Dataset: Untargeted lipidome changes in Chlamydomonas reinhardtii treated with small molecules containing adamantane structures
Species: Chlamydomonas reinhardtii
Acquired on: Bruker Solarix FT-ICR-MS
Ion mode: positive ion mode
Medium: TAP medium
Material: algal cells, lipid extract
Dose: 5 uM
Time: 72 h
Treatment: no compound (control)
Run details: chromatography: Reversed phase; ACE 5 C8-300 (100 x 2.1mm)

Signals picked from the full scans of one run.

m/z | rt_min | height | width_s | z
650.430 | 18.11 | 2.3e6 | 25 | 1
583.386 | 18.12 | 2.0e6 | 33 | -
1945.082 | 18.17 | 3.1e6 | 72 | -
762.433 | 18.17 | 2.0e6 | 15 | 1
762.471 | 18.19 | 2.5e6 | 14 | 1
646.531 | 18.20 | 2.2e6 | 5 | -
647.535 | 18.23 | 2.1e6 | 7 | -
647.059 | 18.30 | 2.5e6 | 7 | -
646.611 | 18.31 | 2.1e6 | 8 | -
720.402 | 18.32 | 1.8e6 | 14 | -
775.472 | 18.36 | 1.8e6 | 12 | 1
774.431 | 18.38 | 2.6e6 | 13 | 1
774.468 | 18.40 | 4.2e6 | 13 | -
602.377 | 18.40 | 2.0e6 | 23 | -
774.380 | 18.40 | 2.0e6 | 12 | 1
601.396 | 18.46 | 4.9e6 | 13 | -
646.930 | 18.52 | 2.2e6 | 5 | -
646.485 | 18.53 | 2.0e6 | 5 | -
647.381 | 18.69 | 1.7e6 | 5 | -
646.909 | 18.71 | 2.2e6 | 5 | -
647.278 | 18.77 | 1.7e6 | 3 | -
646.835 | 18.79 | 2.8e6 | 4 | -
646.796 | 18.88 | 2.3e6 | 3 | -
646.331 | 18.88 | 1.7e6 | 3 | -
647.263 | 18.88 | 1.7e6 | 5 | -
646.709 | 18.94 | 1.7e6 | 5 | -
646.875 | 18.95 | 2.4e6 | 11 | -
1936.679 | 19.01 | 5.8e6 | 19 | -
1932.504 | 19.01 | 5.2e6 | 19 | -
1940.871 | 19.01 | 4.6e6 | 19 | -
646.445 | 19.01 | 1.8e6 | 7 | -
1924.212 | 19.02 | 2.9e6 | 19 | -
646.911 | 19.02 | 2.3e6 | 7 | -
647.383 | 19.02 | 1.8e6 | 6 | -
601.414 | 19.07 | 1.9e6 | 31 | -
646.923 | 19.11 | 1.8e6 | 5 | -
1924.220 | 19.15 | 2.8e6 | 7 | -
646.871 | 19.15 | 2.5e6 | 5 | -
647.339 | 19.15 | 1.9e6 | 6 | -
1936.719 | 19.18 | 5.5e6 | 5 | -
1928.390 | 19.19 | 4.2e6 | 5 | -
1924.253 | 19.19 | 2.8e6 | 5 | -
646.437 | 19.19 | 2.0e6 | 4 | -
1932.545 | 19.23 | 5.1e6 | 5 | -
776.446 | 19.28 | 4.5e6 | 15 | -
1945.115 | 19.28 | 2.8e6 | 10 | -
776.395 | 19.29 | 3.9e6 | 15 | 1
388.233 | 19.29 | 2.5e6 | 14 | 2
776.485 | 19.30 | 7.5e6 | 13 | 1
1936.688 | 19.32 | 5.8e6 | 31 | -
1928.361 | 19.32 | 4.4e6 | 31 | -
1945.084 | 19.32 | 2.9e6 | 11 | -
601.344 | 19.32 | 2.0e6 | 29 | -
646.446 | 19.33 | 2.2e6 | 5 | 2
647.379 | 19.33 | 2.0e6 | 2 | -
601.374 | 19.34 | 2.8e6 | 19 | -
777.450 | 19.36 | 2.3e6 | 17 | -
734.339 | 19.37 | 5.9e6 | 13 | 1
734.444 | 19.37 | 5.2e6 | 13 | 1
601.395 | 19.37 | 3.3e6 | 30 | -
735.385 | 19.37 | 2.9e6 | 13 | 1
367.201 | 19.38 | 3.7e6 | 13 | 2
1924.222 | 19.42 | 3.1e6 | 31 | -
735.421 | 19.50 | 1.8e6 | 3 | -
1932.519 | 19.58 | 5.2e6 | 31 | -
647.496 | 19.67 | 1.7e6 | 5 | -
647.549 | 19.69 | 1.8e6 | 3 | -
1940.905 | 19.70 | 4.7e6 | 8 | -
1945.107 | 19.75 | 2.9e6 | 15 | -
1936.723 | 19.80 | 5.6e6 | 11 | -
630.461 | 19.89 | 2.4e6 | 15 | 1
629.448 | 19.89 | 1.8e6 | 9 | -
630.439 | 19.93 | 1.8e6 | 12 | 1
740.514 | 19.96 | 1.9e6 | 15 | -
741.492 | 19.96 | 1.8e6 | 11 | -
628.446 | 19.97 | 3.7e6 | 28 | -
647.216 | 19.98 | 2.7e6 | 3 | -
647.683 | 19.98 | 2.2e6 | 4 | -
740.407 | 19.99 | 2.3e6 | 15 | -
740.487 | 20.00 | 4.2e6 | 15 | -
628.467 | 20.00 | 1.7e6 | 27 | -
1936.679 | 20.01 | 5.8e6 | 11 | -
1928.337 | 20.01 | 4.4e6 | 9 | -
740.451 | 20.01 | 2.9e6 | 16 | -
647.311 | 20.03 | 2.0e6 | 6 | -
628.390 | 20.04 | 2.4e6 | 25 | 1
646.863 | 20.05 | 2.2e6 | 5 | -
1932.483 | 20.07 | 5.1e6 | 5 | -
1945.075 | 20.07 | 2.9e6 | 19 | -
778.500 | 20.08 | 1.7e6 | 10 | -
628.422 | 20.10 | 2.8e6 | 7 | -
647.350 | 20.12 | 2.1e6 | 5 | -
647.818 | 20.12 | 1.8e6 | 7 | -
1924.212 | 20.20 | 2.9e6 | 4 | -
646.926 | 20.21 | 1.6e6 | 9 | -
569.408 | 20.22 | 1.9e6 | 20 | -
1945.087 | 20.24 | 2.9e6 | 7 | -
551.399 | 20.25 | 5.8e6 | 20 | 1
551.357 | 20.25 | 3.1e6 | 21 | 1
551.416 | 20.26 | 2.0e6 | 11 | -
